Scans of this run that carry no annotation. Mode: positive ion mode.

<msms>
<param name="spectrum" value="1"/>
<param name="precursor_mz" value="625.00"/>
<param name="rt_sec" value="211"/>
<mz_values>84.960 96.961 97.969 116.976 140.069 201.046 279.094 280.096 301.075 407.187</mz_values>
<intensity_values>999 168 221 107 109 509 539 97 158 204</intensity_values>
</msms>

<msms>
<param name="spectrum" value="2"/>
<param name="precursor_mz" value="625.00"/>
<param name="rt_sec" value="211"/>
<mz_values>84.960 96.961 97.969 116.976 140.069 201.047 279.094 280.098 301.075 407.188</mz_values>
<intensity_values>999 145 226 128 146 497 520 103 154 204</intensity_values>
</msms>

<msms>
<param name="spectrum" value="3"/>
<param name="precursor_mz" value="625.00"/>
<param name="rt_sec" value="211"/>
<mz_values>84.960 96.961 97.969 116.976 140.068 201.047 229.141 279.094 301.074 407.188</mz_values>
<intensity_values>999 122 237 95 104 511 81 541 156 239</intensity_values>
</msms>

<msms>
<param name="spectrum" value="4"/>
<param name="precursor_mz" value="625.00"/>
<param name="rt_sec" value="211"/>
<mz_values>84.960 96.961 97.969 116.976 140.068 201.046 279.094 280.098 301.076 407.189</mz_values>
<intensity_values>999 143 246 87 113 459 512 100 136 331</intensity_values>
</msms>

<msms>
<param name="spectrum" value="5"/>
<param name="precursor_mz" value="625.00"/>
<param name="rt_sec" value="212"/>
<mz_values>84.960 96.961 97.969 140.069 201.046 279.093 280.099 301.075 407.190 408.191</mz_values>
<intensity_values>999 130 232 127 552 567 96 162 593 96</intensity_values>
</msms>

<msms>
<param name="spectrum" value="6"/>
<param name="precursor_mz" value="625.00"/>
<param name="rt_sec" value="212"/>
<mz_values>84.960 96.962 97.969 116.977 140.067 201.046 279.093 280.097 301.076 407.189</mz_values>
<intensity_values>999 159 236 107 106 490 543 86 156 682</intensity_values>
</msms>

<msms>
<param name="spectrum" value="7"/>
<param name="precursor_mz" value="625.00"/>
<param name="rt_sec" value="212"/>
<mz_values>84.960 96.962 97.969 116.976 140.067 201.046 279.094 301.075 407.189 408.192</mz_values>
<intensity_values>999 152 238 103 116 459 514 132 683 95</intensity_values>
</msms>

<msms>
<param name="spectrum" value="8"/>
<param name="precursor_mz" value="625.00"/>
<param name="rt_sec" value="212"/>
<mz_values>84.960 96.961 97.969 140.068 201.046 279.094 280.097 301.075 345.154 407.189</mz_values>
<intensity_values>999 150 226 103 582 579 120 150 117 580</intensity_values>
</msms>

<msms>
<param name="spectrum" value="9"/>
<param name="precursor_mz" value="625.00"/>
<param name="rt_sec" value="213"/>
<mz_values>84.960 96.961 97.970 140.068 201.046 215.127 279.094 301.074 345.155 407.189</mz_values>
<intensity_values>999 131 227 138 495 130 474 108 95 372</intensity_values>
</msms>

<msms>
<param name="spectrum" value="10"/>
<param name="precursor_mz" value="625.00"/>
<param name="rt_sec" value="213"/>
<mz_values>84.960 96.962 97.969 116.976 201.047 279.093 301.076 345.155 407.189 435.185</mz_values>
<intensity_values>999 142 212 105 561 524 151 98 280 105</intensity_values>
</msms>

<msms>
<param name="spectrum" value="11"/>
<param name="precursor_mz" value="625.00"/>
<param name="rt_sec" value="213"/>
<mz_values>84.960 96.961 97.969 201.047 215.125 279.094 301.076 393.209 394.232 407.190</mz_values>
<intensity_values>999 140 209 618 100 547 142 125 136 232</intensity_values>
</msms>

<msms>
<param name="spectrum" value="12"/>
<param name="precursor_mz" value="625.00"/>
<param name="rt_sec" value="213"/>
<mz_values>84.960 96.962 97.968 201.047 215.125 279.094 301.075 393.209 394.230 407.189</mz_values>
<intensity_values>999 184 271 600 156 550 158 195 133 227</intensity_values>
</msms>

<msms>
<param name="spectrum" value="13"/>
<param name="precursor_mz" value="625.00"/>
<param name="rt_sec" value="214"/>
<mz_values>84.960 96.962 97.969 201.047 215.127 279.095 301.075 393.210 394.228 407.188</mz_values>
<intensity_values>999 157 226 583 179 557 161 362 167 243</intensity_values>
</msms>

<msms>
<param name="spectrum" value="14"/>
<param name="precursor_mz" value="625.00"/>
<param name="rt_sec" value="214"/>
<mz_values>84.960 96.962 97.969 201.046 215.126 279.093 301.075 393.209 394.223 407.187</mz_values>
<intensity_values>999 181 241 625 244 524 142 563 150 259</intensity_values>
</msms>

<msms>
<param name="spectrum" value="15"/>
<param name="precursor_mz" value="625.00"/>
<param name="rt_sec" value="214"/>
<mz_values>84.960 96.961 97.969 201.047 215.126 279.093 301.076 393.209 394.229 407.188</mz_values>
<intensity_values>999 157 219 530 251 550 140 770 123 300</intensity_values>
</msms>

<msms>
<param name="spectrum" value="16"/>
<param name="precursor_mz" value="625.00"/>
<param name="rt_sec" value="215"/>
<mz_values>84.960 96.961 97.969 201.047 215.126 279.095 301.076 393.210 394.221 407.189</mz_values>
<intensity_values>999 155 200 481 264 495 144 990 230 313</intensity_values>
</msms>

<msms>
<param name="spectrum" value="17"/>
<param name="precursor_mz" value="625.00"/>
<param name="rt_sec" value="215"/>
<mz_values>84.960 96.963 97.969 201.047 215.125 279.094 393.210 394.219 407.189 435.183</mz_values>
<intensity_values>719 126 156 391 150 387 999 227 251 112</intensity_values>
</msms>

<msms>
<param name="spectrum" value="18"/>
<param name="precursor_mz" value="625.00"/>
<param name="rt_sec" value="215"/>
<mz_values>84.960 96.961 97.969 201.047 215.127 279.094 393.210 394.217 407.188 435.183</mz_values>
<intensity_values>648 91 137 287 122 329 999 210 173 110</intensity_values>
</msms>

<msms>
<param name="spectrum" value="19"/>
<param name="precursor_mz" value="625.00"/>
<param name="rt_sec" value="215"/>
<mz_values>84.960 97.969 201.047 215.128 279.093 301.075 393.210 394.218 407.189 435.184</mz_values>
<intensity_values>526 121 310 83 270 92 999 199 172 140</intensity_values>
</msms>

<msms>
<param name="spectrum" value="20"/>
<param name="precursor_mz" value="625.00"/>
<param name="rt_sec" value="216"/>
<mz_values>84.960 97.968 201.047 215.126 279.094 362.242 393.210 394.215 407.189 435.184</mz_values>
<intensity_values>489 96 201 75 263 72 999 193 125 130</intensity_values>
</msms>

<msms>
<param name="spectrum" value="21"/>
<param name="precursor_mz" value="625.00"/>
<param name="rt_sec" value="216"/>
<mz_values>84.960 97.969 140.069 201.047 279.094 362.242 393.210 394.219 407.190 435.184</mz_values>
<intensity_values>447 101 69 216 233 129 999 186 107 137</intensity_values>
</msms>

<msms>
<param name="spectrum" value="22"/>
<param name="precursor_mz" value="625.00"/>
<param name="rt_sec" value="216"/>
<mz_values>84.960 96.961 97.969 201.046 279.094 362.241 393.209 394.217 407.188 435.183</mz_values>
<intensity_values>462 72 117 208 229 198 999 235 95 115</intensity_values>
</msms>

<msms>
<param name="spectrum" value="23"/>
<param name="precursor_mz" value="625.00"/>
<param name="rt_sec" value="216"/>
<mz_values>84.960 96.961 97.969 201.046 279.094 362.243 393.209 394.218 407.189 435.184</mz_values>
<intensity_values>463 73 83 208 232 271 999 194 70 120</intensity_values>
</msms>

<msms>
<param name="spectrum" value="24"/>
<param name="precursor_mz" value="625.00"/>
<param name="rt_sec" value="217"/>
<mz_values>84.960 97.969 201.046 279.093 362.242 363.246 393.209 394.217 407.189 435.184</mz_values>
<intensity_values>402 96 180 197 391 65 999 179 86 68</intensity_values>
</msms>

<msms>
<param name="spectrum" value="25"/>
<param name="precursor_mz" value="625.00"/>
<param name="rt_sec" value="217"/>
<mz_values>84.960 97.969 201.048 279.095 362.242 363.245 393.210 394.215 407.190 435.185</mz_values>
<intensity_values>390 96 193 222 552 100 999 184 96 71</intensity_values>
</msms>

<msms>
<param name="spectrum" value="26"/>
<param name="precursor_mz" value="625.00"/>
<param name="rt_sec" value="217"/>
<mz_values>84.960 97.969 201.047 279.094 362.241 363.245 393.210 394.218 407.188 495.241</mz_values>
<intensity_values>411 98 213 229 630 105 999 217 83 73</intensity_values>
</msms>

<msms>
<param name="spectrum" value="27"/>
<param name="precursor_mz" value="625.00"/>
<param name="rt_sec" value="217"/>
<mz_values>84.960 97.969 201.046 279.093 362.242 363.245 393.209 394.220 407.189 435.186</mz_values>
<intensity_values>462 99 241 253 735 140 999 252 113 79</intensity_values>
</msms>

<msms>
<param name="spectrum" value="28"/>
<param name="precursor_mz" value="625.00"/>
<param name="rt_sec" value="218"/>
<mz_values>84.960 97.969 201.047 279.093 362.242 363.244 393.210 394.224 407.189 435.185</mz_values>
<intensity_values>440 105 212 230 820 132 999 294 115 92</intensity_values>
</msms>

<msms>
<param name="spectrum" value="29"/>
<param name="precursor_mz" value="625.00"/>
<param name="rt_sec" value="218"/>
<mz_values>84.960 97.969 201.046 279.094 362.241 363.245 393.209 394.221 407.188 435.186</mz_values>
<intensity_values>419 96 183 196 739 127 999 331 137 97</intensity_values>
</msms>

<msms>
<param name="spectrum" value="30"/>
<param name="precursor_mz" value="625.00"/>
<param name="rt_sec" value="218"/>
<mz_values>84.960 97.969 201.047 279.094 362.241 363.246 393.210 394.221 407.188 435.183</mz_values>
<intensity_values>265 66 152 149 515 88 999 303 155 68</intensity_values>
</msms>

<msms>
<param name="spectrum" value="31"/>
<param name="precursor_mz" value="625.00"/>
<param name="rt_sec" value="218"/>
<mz_values>84.960 97.969 201.046 279.094 362.241 363.244 393.209 394.219 407.189 435.184</mz_values>
<intensity_values>205 42 85 96 383 72 999 236 154 52</intensity_values>
</msms>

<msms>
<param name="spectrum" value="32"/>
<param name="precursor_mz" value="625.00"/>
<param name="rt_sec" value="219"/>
<mz_values>84.960 97.969 201.047 279.093 362.242 363.245 393.209 394.216 407.189 435.184</mz_values>
<intensity_values>160 42 83 87 340 55 999 217 130 39</intensity_values>
</msms>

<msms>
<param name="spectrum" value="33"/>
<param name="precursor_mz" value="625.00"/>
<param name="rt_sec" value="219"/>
<mz_values>84.960 97.969 201.046 279.094 362.241 363.244 393.209 394.215 407.189 435.184</mz_values>
<intensity_values>170 39 80 87 427 73 999 171 118 42</intensity_values>
</msms>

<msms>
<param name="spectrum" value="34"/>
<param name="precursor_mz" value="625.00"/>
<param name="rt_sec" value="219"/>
<mz_values>84.960 97.969 201.047 279.093 362.241 363.244 393.209 394.214 407.188 435.184</mz_values>
<intensity_values>242 46 126 131 715 126 999 175 113 59</intensity_values>
</msms>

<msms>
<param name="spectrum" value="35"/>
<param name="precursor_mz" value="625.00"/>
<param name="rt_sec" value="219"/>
<mz_values>84.960 97.969 201.046 279.093 362.241 363.244 393.210 394.214 407.188 435.185</mz_values>
<intensity_values>267 59 117 138 999 185 662 112 62 63</intensity_values>
</msms>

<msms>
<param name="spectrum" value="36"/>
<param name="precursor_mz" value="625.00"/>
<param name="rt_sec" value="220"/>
<mz_values>84.960 97.969 201.046 279.093 295.163 340.260 362.241 363.245 393.209 435.184</mz_values>
<intensity_values>223 55 118 130 60 55 999 189 319 64</intensity_values>
</msms>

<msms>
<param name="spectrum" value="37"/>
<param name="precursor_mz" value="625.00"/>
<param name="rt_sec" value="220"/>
<mz_values>84.960 97.970 201.046 279.094 295.163 322.249 362.242 363.245 393.209 435.183</mz_values>
<intensity_values>273 59 140 142 74 64 999 183 178 64</intensity_values>
</msms>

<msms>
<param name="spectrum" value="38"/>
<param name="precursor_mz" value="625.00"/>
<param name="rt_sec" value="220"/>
<mz_values>84.960 97.969 201.046 279.094 295.162 362.241 363.245 393.208 435.184 495.240</mz_values>
<intensity_values>381 75 204 205 74 999 183 101 90 92</intensity_values>
</msms>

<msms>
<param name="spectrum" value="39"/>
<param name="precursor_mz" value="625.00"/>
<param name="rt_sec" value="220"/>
<mz_values>84.960 97.969 201.047 279.093 303.142 362.241 363.245 435.183 491.322 495.241</mz_values>
<intensity_values>586 146 349 356 114 999 166 162 145 150</intensity_values>
</msms>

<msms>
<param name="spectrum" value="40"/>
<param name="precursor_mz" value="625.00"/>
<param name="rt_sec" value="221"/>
<mz_values>84.960 97.969 201.046 279.094 301.077 303.142 362.241 435.185 491.318 495.241</mz_values>
<intensity_values>999 237 500 507 174 180 864 286 202 261</intensity_values>
</msms>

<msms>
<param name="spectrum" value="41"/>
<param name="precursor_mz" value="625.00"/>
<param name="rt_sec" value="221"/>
<mz_values>84.960 97.969 201.046 279.094 303.142 362.242 435.184 491.321 495.241 506.330</mz_values>
<intensity_values>999 227 449 514 197 462 266 296 279 169</intensity_values>
</msms>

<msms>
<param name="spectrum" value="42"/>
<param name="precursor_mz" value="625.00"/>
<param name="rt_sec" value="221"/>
<mz_values>84.960 97.969 201.047 279.094 303.141 362.242 435.185 491.322 495.242 506.331</mz_values>
<intensity_values>999 191 530 542 167 205 341 272 291 207</intensity_values>
</msms>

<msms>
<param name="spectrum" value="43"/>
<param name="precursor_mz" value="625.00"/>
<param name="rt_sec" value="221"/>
<mz_values>84.960 97.969 201.046 279.094 303.143 329.120 435.184 491.321 495.243 506.331</mz_values>
<intensity_values>999 257 470 472 188 151 513 288 220 399</intensity_values>
</msms>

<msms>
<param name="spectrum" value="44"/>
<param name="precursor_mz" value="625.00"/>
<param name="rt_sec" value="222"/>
<mz_values>84.960 97.969 201.047 279.094 303.142 329.121 435.184 491.320 506.332 507.331</mz_values>
<intensity_values>999 223 634 606 228 194 831 340 652 175</intensity_values>
</msms>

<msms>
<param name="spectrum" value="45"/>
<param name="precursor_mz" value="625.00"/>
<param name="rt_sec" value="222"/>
<mz_values>84.960 97.969 201.047 279.094 303.142 421.203 435.184 491.320 506.332 507.332</mz_values>
<intensity_values>962 215 473 593 295 180 999 371 597 197</intensity_values>
</msms>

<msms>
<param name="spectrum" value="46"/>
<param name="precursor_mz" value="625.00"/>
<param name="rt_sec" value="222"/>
<mz_values>84.960 97.969 201.046 279.094 303.142 329.120 421.205 435.183 491.320 506.331</mz_values>
<intensity_values>999 224 568 584 396 174 169 945 348 485</intensity_values>
</msms>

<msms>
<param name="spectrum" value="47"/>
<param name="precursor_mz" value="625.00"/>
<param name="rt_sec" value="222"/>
<mz_values>84.960 97.969 201.047 279.094 301.075 303.142 329.120 435.183 491.321 506.332</mz_values>
<intensity_values>999 261 468 609 183 490 199 714 413 353</intensity_values>
</msms>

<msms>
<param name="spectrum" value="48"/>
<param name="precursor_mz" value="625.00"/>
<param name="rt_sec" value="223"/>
<mz_values>84.960 96.962 97.970 201.047 279.094 303.143 329.122 435.184 491.320 506.332</mz_values>
<intensity_values>999 141 217 488 496 360 164 335 427 171</intensity_values>
</msms>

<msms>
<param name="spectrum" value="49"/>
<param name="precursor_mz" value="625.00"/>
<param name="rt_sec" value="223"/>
<mz_values>84.960 96.961 97.969 201.046 279.094 301.077 303.141 329.120 435.183 491.320</mz_values>
<intensity_values>999 152 224 486 473 133 249 161 197 585</intensity_values>
</msms>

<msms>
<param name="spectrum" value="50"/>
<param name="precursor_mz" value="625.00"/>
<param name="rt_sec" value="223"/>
<mz_values>84.960 96.961 97.969 201.047 279.093 301.076 303.142 329.121 491.321 492.325</mz_values>
<intensity_values>999 160 248 538 494 173 150 225 822 167</intensity_values>
</msms>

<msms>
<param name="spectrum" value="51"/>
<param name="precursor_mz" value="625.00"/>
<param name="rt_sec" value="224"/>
<mz_values>84.960 96.961 97.969 140.067 201.046 279.094 301.077 329.121 491.320 492.324</mz_values>
<intensity_values>999 158 222 118 543 659 193 295 852 182</intensity_values>
</msms>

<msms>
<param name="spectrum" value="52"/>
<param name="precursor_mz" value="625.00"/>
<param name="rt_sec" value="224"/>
<mz_values>84.960 96.962 97.969 140.069 201.046 279.094 301.076 329.121 491.320 492.326</mz_values>
<intensity_values>999 151 265 151 525 560 138 381 708 154</intensity_values>
</msms>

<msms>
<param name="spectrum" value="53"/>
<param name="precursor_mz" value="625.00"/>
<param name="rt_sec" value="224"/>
<mz_values>84.960 96.961 97.969 140.068 201.047 279.093 301.075 301.127 329.121 491.320</mz_values>
<intensity_values>999 139 249 139 548 550 123 122 376 519</intensity_values>
</msms>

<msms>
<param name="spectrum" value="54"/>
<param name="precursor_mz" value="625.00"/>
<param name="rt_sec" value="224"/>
<mz_values>84.960 96.961 97.969 140.068 201.046 279.093 301.078 329.121 451.213 491.320</mz_values>
<intensity_values>999 154 208 132 564 515 180 358 106 368</intensity_values>
</msms>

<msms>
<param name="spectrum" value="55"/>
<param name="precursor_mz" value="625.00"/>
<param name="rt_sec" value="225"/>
<mz_values>84.960 91.055 97.968 140.067 201.047 279.094 301.076 329.121 491.318 493.299</mz_values>
<intensity_values>999 123 207 106 496 522 104 237 240 109</intensity_values>
</msms>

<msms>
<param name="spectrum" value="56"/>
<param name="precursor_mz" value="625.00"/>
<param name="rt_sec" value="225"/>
<mz_values>84.960 96.961 97.969 140.069 201.047 279.094 301.076 329.121 451.214 491.321</mz_values>
<intensity_values>999 132 219 173 492 579 140 144 153 241</intensity_values>
</msms>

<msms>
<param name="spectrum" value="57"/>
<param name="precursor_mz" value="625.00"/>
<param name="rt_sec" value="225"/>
<mz_values>84.960 96.962 97.969 140.069 201.047 279.094 301.075 333.153 451.216 491.322</mz_values>
<intensity_values>999 162 197 126 547 565 163 130 279 208</intensity_values>
</msms>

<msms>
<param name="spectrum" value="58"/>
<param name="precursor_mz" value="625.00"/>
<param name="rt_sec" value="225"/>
<mz_values>84.960 91.055 96.962 97.970 140.068 201.047 279.094 301.074 451.216 491.321</mz_values>
<intensity_values>999 124 111 263 155 486 550 128 300 175</intensity_values>
</msms>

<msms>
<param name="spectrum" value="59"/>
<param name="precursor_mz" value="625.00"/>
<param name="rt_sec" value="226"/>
<mz_values>84.960 96.961 97.969 201.046 279.094 301.076 361.146 451.215 491.322 493.300</mz_values>
<intensity_values>999 165 243 500 642 174 154 297 173 112</intensity_values>
</msms>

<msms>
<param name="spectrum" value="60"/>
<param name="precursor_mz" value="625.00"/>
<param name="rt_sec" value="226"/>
<mz_values>84.960 96.962 97.968 140.068 201.047 279.094 301.077 361.149 451.214 491.321</mz_values>
<intensity_values>999 149 218 120 505 565 149 169 192 168</intensity_values>
</msms>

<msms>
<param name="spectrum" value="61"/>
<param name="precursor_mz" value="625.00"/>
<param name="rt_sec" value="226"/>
<mz_values>84.960 96.962 97.969 201.047 279.094 301.075 361.147 451.216 479.211 491.320</mz_values>
<intensity_values>999 153 233 430 528 134 115 169 111 207</intensity_values>
</msms>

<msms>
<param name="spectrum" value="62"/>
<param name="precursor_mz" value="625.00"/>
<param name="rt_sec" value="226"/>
<mz_values>84.960 96.961 97.969 116.976 140.070 201.047 279.094 301.076 451.216 491.320</mz_values>
<intensity_values>999 152 214 108 118 468 538 142 168 217</intensity_values>
</msms>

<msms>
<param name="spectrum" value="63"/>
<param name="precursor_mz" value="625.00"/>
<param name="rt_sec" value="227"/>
<mz_values>84.960 96.962 97.969 140.069 201.046 279.093 301.076 451.217 479.214 491.322</mz_values>
<intensity_values>999 168 241 126 498 543 175 165 132 312</intensity_values>
</msms>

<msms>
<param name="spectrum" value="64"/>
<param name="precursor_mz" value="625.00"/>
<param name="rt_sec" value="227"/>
<mz_values>84.960 96.962 97.969 201.046 279.093 301.076 437.235 451.215 491.320 493.302</mz_values>
<intensity_values>999 153 210 486 547 150 214 232 341 158</intensity_values>
</msms>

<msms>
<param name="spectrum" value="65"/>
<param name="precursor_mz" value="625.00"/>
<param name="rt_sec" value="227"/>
<mz_values>84.960 97.968 201.047 279.093 301.076 437.237 451.215 479.211 491.321 493.302</mz_values>
<intensity_values>999 198 540 493 153 327 224 127 306 228</intensity_values>
</msms>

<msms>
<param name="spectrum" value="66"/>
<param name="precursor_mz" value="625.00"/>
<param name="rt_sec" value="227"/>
<mz_values>84.960 96.961 97.969 201.047 279.093 301.074 437.236 451.214 491.321 493.301</mz_values>
<intensity_values>999 156 253 529 475 145 500 231 349 305</intensity_values>
</msms>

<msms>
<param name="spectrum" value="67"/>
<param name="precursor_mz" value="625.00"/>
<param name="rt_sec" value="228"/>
<mz_values>84.960 97.969 201.047 279.095 301.076 437.236 438.239 451.215 491.321 493.300</mz_values>
<intensity_values>999 235 516 596 183 846 158 346 347 359</intensity_values>
</msms>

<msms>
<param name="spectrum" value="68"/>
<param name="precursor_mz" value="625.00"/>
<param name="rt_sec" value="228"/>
<mz_values>84.960 97.969 201.047 279.093 437.236 438.238 451.215 491.321 493.301 539.267</mz_values>
<intensity_values>953 211 426 470 999 144 334 295 274 169</intensity_values>
</msms>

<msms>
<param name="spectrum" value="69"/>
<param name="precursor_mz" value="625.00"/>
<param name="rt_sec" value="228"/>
<mz_values>84.960 97.969 201.047 279.094 393.246 437.235 438.239 451.217 491.320 493.300</mz_values>
<intensity_values>727 160 360 371 121 999 135 236 175 150</intensity_values>
</msms>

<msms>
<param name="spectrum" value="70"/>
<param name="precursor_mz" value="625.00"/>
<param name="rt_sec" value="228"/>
<mz_values>84.960 97.969 201.046 279.093 393.247 437.235 438.238 451.214 479.210 491.319</mz_values>
<intensity_values>668 148 355 398 130 999 151 240 121 181</intensity_values>
</msms>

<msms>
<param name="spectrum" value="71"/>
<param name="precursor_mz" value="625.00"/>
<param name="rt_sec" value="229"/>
<mz_values>84.960 97.969 201.046 279.094 437.235 438.239 451.215 479.211 491.320 539.268</mz_values>
<intensity_values>600 140 308 368 999 161 186 174 171 118</intensity_values>
</msms>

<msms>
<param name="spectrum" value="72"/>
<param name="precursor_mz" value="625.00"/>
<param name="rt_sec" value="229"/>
<mz_values>84.960 97.969 201.047 279.093 437.236 438.239 451.213 479.210 491.319 539.267</mz_values>
<intensity_values>610 134 330 315 999 162 143 213 139 130</intensity_values>
</msms>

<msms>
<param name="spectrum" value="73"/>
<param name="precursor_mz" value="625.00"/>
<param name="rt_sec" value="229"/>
<mz_values>84.960 97.969 201.047 279.093 301.075 437.235 438.239 451.214 479.210 539.268</mz_values>
<intensity_values>547 134 280 302 91 999 170 147 223 112</intensity_values>
</msms>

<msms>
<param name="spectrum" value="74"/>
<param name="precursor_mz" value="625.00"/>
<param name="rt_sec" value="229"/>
<mz_values>84.960 97.968 201.047 279.093 437.235 438.239 451.215 479.211 479.321 539.270</mz_values>
<intensity_values>539 95 286 326 999 171 157 200 106 125</intensity_values>
</msms>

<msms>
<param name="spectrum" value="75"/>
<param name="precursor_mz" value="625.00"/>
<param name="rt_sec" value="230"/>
<mz_values>84.960 97.969 201.046 279.094 301.077 437.236 438.240 451.217 479.210 479.322</mz_values>
<intensity_values>517 121 289 329 96 999 179 151 150 128</intensity_values>
</msms>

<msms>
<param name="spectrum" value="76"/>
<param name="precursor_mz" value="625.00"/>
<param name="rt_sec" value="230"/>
<mz_values>84.960 97.969 201.046 279.094 437.236 438.239 451.215 479.210 479.321 539.267</mz_values>
<intensity_values>566 139 310 315 999 157 145 107 184 102</intensity_values>
</msms>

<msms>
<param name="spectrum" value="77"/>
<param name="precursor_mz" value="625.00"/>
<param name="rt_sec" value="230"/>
<mz_values>84.960 97.969 201.047 279.094 301.077 437.236 438.240 451.217 479.322 489.305</mz_values>
<intensity_values>585 163 273 308 95 999 139 145 307 136</intensity_values>
</msms>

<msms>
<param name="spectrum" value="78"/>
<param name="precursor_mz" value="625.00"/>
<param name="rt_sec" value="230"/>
<mz_values>84.960 97.969 201.046 279.094 437.235 438.239 451.215 479.321 489.306 539.268</mz_values>
<intensity_values>574 144 314 338 999 169 152 359 145 112</intensity_values>
</msms>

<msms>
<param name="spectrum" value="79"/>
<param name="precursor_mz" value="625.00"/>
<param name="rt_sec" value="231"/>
<mz_values>84.960 97.969 201.047 279.094 437.236 438.240 451.215 479.321 489.305 491.320</mz_values>
<intensity_values>442 112 204 215 999 177 139 258 130 150</intensity_values>
</msms>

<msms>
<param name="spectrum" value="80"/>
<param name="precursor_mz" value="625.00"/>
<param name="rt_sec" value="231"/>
<mz_values>84.960 97.969 201.046 279.093 437.235 438.239 451.214 479.320 489.306 491.320</mz_values>
<intensity_values>310 69 160 154 999 172 167 133 84 176</intensity_values>
</msms>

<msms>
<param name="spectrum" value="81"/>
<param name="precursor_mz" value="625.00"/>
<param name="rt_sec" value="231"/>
<mz_values>84.960 97.969 201.046 279.093 437.235 438.239 451.215 479.321 491.320 492.324</mz_values>
<intensity_values>232 51 109 117 999 171 166 66 238 53</intensity_values>
</msms>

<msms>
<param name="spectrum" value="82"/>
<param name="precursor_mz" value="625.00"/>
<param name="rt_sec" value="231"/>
<mz_values>84.960 97.969 201.047 279.094 437.235 438.239 451.215 479.320 491.321 492.323</mz_values>
<intensity_values>229 57 121 109 999 161 204 40 340 75</intensity_values>
</msms>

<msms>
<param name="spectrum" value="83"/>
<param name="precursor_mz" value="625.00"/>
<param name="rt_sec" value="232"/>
<mz_values>84.960 97.969 201.046 279.094 437.236 438.239 451.215 491.319 492.324 539.268</mz_values>
<intensity_values>277 69 149 159 999 174 233 529 129 55</intensity_values>
</msms>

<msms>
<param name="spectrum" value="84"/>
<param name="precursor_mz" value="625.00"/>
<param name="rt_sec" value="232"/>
<mz_values>84.960 97.969 201.047 279.094 355.208 437.236 438.239 451.215 491.321 492.324</mz_values>
<intensity_values>434 112 225 221 126 969 171 245 999 254</intensity_values>
</msms>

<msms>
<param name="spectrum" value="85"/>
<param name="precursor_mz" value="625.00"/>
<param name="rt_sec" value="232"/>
<mz_values>84.960 97.969 201.046 279.094 355.210 437.236 451.215 491.320 492.323 539.268</mz_values>
<intensity_values>381 80 185 189 106 434 109 999 268 103</intensity_values>
</msms>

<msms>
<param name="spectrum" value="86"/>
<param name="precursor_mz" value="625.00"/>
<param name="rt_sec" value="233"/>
<mz_values>84.960 97.969 201.046 279.094 301.075 355.209 437.237 491.320 492.324 539.267</mz_values>
<intensity_values>349 81 173 176 54 88 199 999 256 105</intensity_values>
</msms>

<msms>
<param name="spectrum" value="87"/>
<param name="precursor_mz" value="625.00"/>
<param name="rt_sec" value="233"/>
<mz_values>84.960 96.962 97.969 201.046 279.094 355.211 437.235 491.320 492.323 539.267</mz_values>
<intensity_values>307 44 71 150 165 64 77 999 248 101</intensity_values>
</msms>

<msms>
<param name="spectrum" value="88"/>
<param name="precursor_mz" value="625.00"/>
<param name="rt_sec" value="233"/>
<mz_values>84.960 96.961 97.968 201.046 279.094 301.075 491.320 492.323 493.328 539.269</mz_values>
<intensity_values>302 47 61 139 159 41 999 239 41 94</intensity_values>
</msms>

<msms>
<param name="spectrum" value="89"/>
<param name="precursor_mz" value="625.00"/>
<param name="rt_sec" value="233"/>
<mz_values>84.960 96.961 97.969 140.070 201.046 279.094 301.076 491.320 492.322 539.267</mz_values>
<intensity_values>281 37 70 37 145 147 39 999 260 74</intensity_values>
</msms>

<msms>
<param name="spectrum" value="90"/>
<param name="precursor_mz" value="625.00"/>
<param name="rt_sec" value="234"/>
<mz_values>84.960 96.961 97.969 140.069 201.047 279.094 491.320 492.324 493.328 539.269</mz_values>
<intensity_values>269 37 70 33 149 140 999 247 37 51</intensity_values>
</msms>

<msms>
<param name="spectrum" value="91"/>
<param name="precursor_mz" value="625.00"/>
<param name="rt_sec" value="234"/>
<mz_values>84.960 96.962 97.969 140.069 201.046 279.094 301.077 479.211 491.320 492.324</mz_values>
<intensity_values>228 32 54 44 122 141 44 35 999 246</intensity_values>
</msms>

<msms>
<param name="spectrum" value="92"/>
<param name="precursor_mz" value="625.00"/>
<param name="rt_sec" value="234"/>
<mz_values>84.960 97.969 140.069 201.046 279.094 301.075 479.210 491.320 492.324 493.325</mz_values>
<intensity_values>185 46 26 93 105 32 37 999 244 35</intensity_values>
</msms>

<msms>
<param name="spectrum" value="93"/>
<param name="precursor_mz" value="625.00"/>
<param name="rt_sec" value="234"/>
<mz_values>84.960 97.969 201.047 279.093 301.075 477.304 479.210 491.320 492.323 493.327</mz_values>
<intensity_values>133 40 66 68 20 19 46 999 242 32</intensity_values>
</msms>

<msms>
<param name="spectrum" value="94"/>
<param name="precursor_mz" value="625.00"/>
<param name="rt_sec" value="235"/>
<mz_values>84.960 97.969 201.047 279.093 301.076 479.210 491.320 492.323 493.326 507.298</mz_values>
<intensity_values>120 21 65 60 18 48 999 252 36 22</intensity_values>
</msms>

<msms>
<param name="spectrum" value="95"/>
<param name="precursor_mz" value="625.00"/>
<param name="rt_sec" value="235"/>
<mz_values>84.960 97.969 201.046 279.094 354.241 479.210 491.320 492.323 493.325 507.298</mz_values>
<intensity_values>117 28 60 61 22 47 999 243 33 26</intensity_values>
</msms>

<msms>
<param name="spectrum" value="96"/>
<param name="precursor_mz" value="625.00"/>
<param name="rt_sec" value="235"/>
<mz_values>84.960 97.970 201.047 279.094 301.077 479.209 491.321 492.324 493.327 507.301</mz_values>
<intensity_values>140 40 77 77 21 40 999 257 35 29</intensity_values>
</msms>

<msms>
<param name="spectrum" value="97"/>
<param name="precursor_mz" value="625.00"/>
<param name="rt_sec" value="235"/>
<mz_values>84.960 97.969 201.046 279.094 301.075 479.210 491.320 492.324 493.327 507.309</mz_values>
<intensity_values>209 49 121 121 32 44 999 240 32 31</intensity_values>
</msms>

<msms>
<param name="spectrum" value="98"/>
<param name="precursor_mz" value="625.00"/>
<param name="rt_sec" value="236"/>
<mz_values>84.960 96.962 97.968 140.068 201.046 279.094 301.076 491.320 492.325 507.308</mz_values>
<intensity_values>321 56 81 36 180 192 62 999 238 40</intensity_values>
</msms>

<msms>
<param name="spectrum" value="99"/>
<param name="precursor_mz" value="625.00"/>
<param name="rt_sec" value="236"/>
<mz_values>84.960 96.962 97.969 116.977 140.068 201.046 279.094 301.077 491.320 492.323</mz_values>
<intensity_values>576 102 140 66 76 328 350 93 999 233</intensity_values>
</msms>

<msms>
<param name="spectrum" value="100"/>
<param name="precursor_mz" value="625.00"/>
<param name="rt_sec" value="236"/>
<mz_values>84.960 96.961 97.969 140.068 201.046 279.095 301.076 491.320 492.326 507.313</mz_values>
<intensity_values>999 124 233 118 481 576 133 787 173 110</intensity_values>
</msms>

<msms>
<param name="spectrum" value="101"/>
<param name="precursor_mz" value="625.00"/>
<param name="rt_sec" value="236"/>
<mz_values>84.960 96.961 97.968 116.976 140.068 201.046 279.094 301.076 491.320 507.315</mz_values>
<intensity_values>999 138 207 98 109 453 491 129 332 120</intensity_values>
</msms>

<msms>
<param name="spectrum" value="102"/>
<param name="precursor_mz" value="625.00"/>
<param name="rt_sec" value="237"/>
<mz_values>84.960 96.962 97.969 140.068 201.048 279.093 301.076 345.152 347.167 491.320</mz_values>
<intensity_values>999 146 256 115 581 630 181 124 116 163</intensity_values>
</msms>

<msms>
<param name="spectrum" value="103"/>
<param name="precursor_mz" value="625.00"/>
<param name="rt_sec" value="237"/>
<mz_values>84.960 96.962 97.969 140.068 201.046 279.094 280.096 301.075 345.153 507.313</mz_values>
<intensity_values>999 136 274 129 540 596 123 174 133 138</intensity_values>
</msms>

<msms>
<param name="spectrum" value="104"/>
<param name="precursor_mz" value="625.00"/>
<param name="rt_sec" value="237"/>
<mz_values>84.960 96.961 97.969 140.069 201.046 279.094 280.097 301.077 347.168 507.316</mz_values>
<intensity_values>999 138 259 123 566 641 98 164 112 140</intensity_values>
</msms>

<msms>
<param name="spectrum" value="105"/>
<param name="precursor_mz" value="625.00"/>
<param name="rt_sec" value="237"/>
<mz_values>84.960 96.961 97.969 140.068 201.047 279.094 280.098 301.076 507.315 583.292</mz_values>
<intensity_values>999 110 240 120 572 561 111 136 138 98</intensity_values>
</msms>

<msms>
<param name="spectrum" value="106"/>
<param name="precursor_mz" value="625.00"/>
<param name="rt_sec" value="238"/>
<mz_values>84.960 96.961 97.969 140.068 201.046 279.094 301.076 507.313 523.238 583.299</mz_values>
<intensity_values>999 149 233 123 564 561 148 120 109 111</intensity_values>
</msms>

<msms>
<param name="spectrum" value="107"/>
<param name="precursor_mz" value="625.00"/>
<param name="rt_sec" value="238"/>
<mz_values>84.960 96.961 97.969 140.067 201.046 279.093 301.076 507.317 523.237 619.415</mz_values>
<intensity_values>999 126 223 141 483 556 175 149 129 123</intensity_values>
</msms>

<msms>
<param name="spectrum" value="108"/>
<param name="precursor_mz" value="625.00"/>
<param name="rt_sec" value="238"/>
<mz_values>84.960 97.969 140.069 201.046 279.095 301.075 507.314 523.240 583.294 619.417</mz_values>
<intensity_values>999 237 141 473 516 148 148 122 121 181</intensity_values>
</msms>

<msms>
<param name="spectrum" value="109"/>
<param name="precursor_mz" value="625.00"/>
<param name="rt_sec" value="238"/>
<mz_values>84.960 97.969 140.067 201.047 279.094 301.076 507.314 523.237 583.294 619.415</mz_values>
<intensity_values>999 238 125 532 508 166 170 123 131 180</intensity_values>
</msms>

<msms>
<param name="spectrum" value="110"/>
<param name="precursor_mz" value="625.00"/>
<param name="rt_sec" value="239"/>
<mz_values>84.960 97.969 140.069 201.047 279.094 301.075 347.168 507.316 523.236 619.416</mz_values>
<intensity_values>999 242 148 576 554 155 136 180 126 327</intensity_values>
</msms>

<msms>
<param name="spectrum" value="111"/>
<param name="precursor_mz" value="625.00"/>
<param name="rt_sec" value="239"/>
<mz_values>84.960 97.969 201.046 279.094 301.075 347.168 481.262 495.242 507.317 619.415</mz_values>
<intensity_values>999 264 533 555 161 207 236 181 239 382</intensity_values>
</msms>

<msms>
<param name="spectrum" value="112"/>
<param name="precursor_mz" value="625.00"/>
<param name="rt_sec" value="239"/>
<mz_values>84.960 97.969 201.046 279.094 347.168 481.263 495.243 507.317 523.238 619.415</mz_values>
<intensity_values>999 216 565 461 198 366 236 284 165 487</intensity_values>
</msms>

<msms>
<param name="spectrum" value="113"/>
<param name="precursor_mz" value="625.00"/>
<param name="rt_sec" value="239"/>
<mz_values>84.960 97.969 201.047 279.094 481.262 495.242 507.315 523.237 619.415 620.418</mz_values>
<intensity_values>999 204 548 641 631 295 333 175 567 193</intensity_values>
</msms>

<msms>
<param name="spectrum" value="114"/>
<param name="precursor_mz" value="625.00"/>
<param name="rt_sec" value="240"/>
<mz_values>84.960 97.969 201.047 279.093 301.076 481.262 495.241 507.316 583.294 619.416</mz_values>
<intensity_values>999 234 549 597 200 882 306 401 190 583</intensity_values>
</msms>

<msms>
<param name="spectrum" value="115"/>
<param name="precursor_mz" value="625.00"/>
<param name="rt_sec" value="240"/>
<mz_values>84.960 97.970 201.046 279.093 481.262 482.266 495.241 507.315 583.293 619.416</mz_values>
<intensity_values>869 195 496 497 999 158 281 457 207 486</intensity_values>
</msms>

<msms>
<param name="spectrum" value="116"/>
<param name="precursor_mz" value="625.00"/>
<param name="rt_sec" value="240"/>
<mz_values>84.960 97.969 201.046 279.093 481.262 482.266 491.323 495.242 507.315 619.415</mz_values>
<intensity_values>767 194 399 435 999 164 136 256 481 375</intensity_values>
</msms>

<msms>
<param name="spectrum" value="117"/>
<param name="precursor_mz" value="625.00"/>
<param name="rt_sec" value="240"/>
<mz_values>84.960 97.969 201.046 279.094 481.262 482.266 495.242 507.315 523.237 619.416</mz_values>
<intensity_values>717 163 313 339 999 193 212 534 164 275</intensity_values>
</msms>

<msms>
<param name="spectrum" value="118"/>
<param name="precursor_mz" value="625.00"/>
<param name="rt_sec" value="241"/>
<mz_values>84.960 97.969 201.047 279.094 481.261 491.320 495.241 507.314 523.235 619.415</mz_values>
<intensity_values>644 166 331 362 999 176 210 486 190 243</intensity_values>
</msms>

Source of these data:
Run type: blank
Method: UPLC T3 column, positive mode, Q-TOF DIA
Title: CoverCrop RootExudates LCMS/MS DIA
Accession: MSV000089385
